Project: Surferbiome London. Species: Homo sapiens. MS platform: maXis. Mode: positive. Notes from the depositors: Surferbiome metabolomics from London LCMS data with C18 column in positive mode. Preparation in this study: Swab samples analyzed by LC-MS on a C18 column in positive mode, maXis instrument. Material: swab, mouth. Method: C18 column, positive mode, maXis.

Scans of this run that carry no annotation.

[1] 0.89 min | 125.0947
[83.0820, 28]; [95.1081, 37]; [97.0057, 38]; [97.0606, 10]; [105.0666, 36]; [105.9343, 30]; [107.0585, 23]; [107.0838, 59];
[111.0230, 11]; [125.0962, 100]

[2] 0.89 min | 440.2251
[149.1183, 21]; [156.0595, 15]; [157.0850, 16]; [172.1119, 15]; [180.9880, 15]; [183.0713, 15]; [205.1075, 14]; [209.0959, 14];
[228.0881, 18]; [233.0810, 16]; [248.1194, 24]; [251.0777, 16]; [263.0541, 14]; [279.0193, 17]; [281.1417, 16]; [312.1620, 16];
[335.1185, 16]; [440.2259, 100]

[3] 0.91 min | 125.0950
[89.9383, 23]; [91.0521, 25]; [96.0818, 37]; [97.1020, 30]; [99.0882, 30]; [105.9445, 18]; [106.9967, 24]; [107.0830, 100];
[108.0852, 30]; [125.0962, 52]

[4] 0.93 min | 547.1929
[149.0572, 4]; [199.0996, 4]; [212.1212, 3]; [214.1381, 3]; [232.0953, 4]; [233.0780, 15]; [239.1128, 4]; [301.0295, 4];
[315.1172, 4]; [315.1631, 3]; [337.1047, 100]; [338.1096, 14]; [339.1113, 7]; [340.1112, 4]; [350.2115, 3]; [372.0851, 4];
[375.0627, 3]; [411.0015, 4]

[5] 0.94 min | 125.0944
[84.9551, 23]; [96.0857, 28]; [97.0018, 28]; [97.0644, 27]; [97.1016, 29]; [98.0875, 32]; [106.0038, 27]; [107.0893, 29];
[117.0942, 27]; [125.0942, 100]

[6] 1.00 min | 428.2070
[88.9682, 8]; [114.0907, 100]; [115.0859, 9]; [116.0661, 7]; [116.0939, 8]; [123.0071, 10]; [149.0236, 11]; [149.0613, 13];
[150.0626, 8]; [151.0934, 8]; [161.0151, 7]; [167.1077, 7]; [179.1452, 9]; [215.0671, 9]; [231.1635, 7]; [233.0867, 7];
[328.1105, 7]; [343.9935, 8]

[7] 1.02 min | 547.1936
[149.0649, 7]; [157.0893, 4]; [220.9695, 4]; [233.0784, 14]; [234.0830, 4]; [237.1069, 3]; [260.1509, 4]; [284.0221, 4];
[295.1643, 3]; [329.0763, 4]; [337.1045, 100]; [337.1500, 6]; [338.1097, 31]; [338.1596, 5]; [339.1079, 5]; [365.1329, 6];
[462.3675, 4]; [538.7621, 4]

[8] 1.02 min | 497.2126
[115.0874, 7]; [155.0776, 19]; [181.0735, 8]; [185.0846, 11]; [205.0135, 7]; [226.2216, 6]; [265.1410, 7]; [281.0584, 9];
[283.1384, 6]; [335.2241, 6]; [337.1068, 100]; [338.1097, 41]; [339.1150, 9]; [365.1397, 12]; [393.0198, 8]; [418.7238, 8];
[424.1173, 7]; [441.2763, 6]

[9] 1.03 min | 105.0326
[84.9551, 12]; [105.0324, 100]

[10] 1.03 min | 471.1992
[140.1026, 15]; [163.0419, 17]; [163.0753, 29]; [187.0229, 16]; [190.0499, 17]; [219.0236, 15]; [233.0819, 33]; [240.0051, 20];
[261.1127, 16]; [269.1078, 20]; [280.1028, 18]; [297.2375, 17]; [326.1045, 18]; [337.1058, 100]; [337.1521, 18]; [338.1071, 23];
[385.6695, 15]; [447.2299, 21]

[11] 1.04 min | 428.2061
[100.8990, 13]; [114.0001, 15]; [114.0898, 100]; [115.0959, 25]; [149.0332, 13]; [149.0600, 31]; [183.0981, 21]; [186.0725, 13];
[220.9723, 13]; [225.1047, 14]; [241.1118, 16]; [267.0539, 12]; [267.1277, 13]; [267.1591, 16]; [289.0238, 14]; [294.0826, 12];
[304.0895, 13]; [411.2080, 13]

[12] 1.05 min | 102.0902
[88.0200, 42]; [97.0272, 24]; [102.0910, 100]
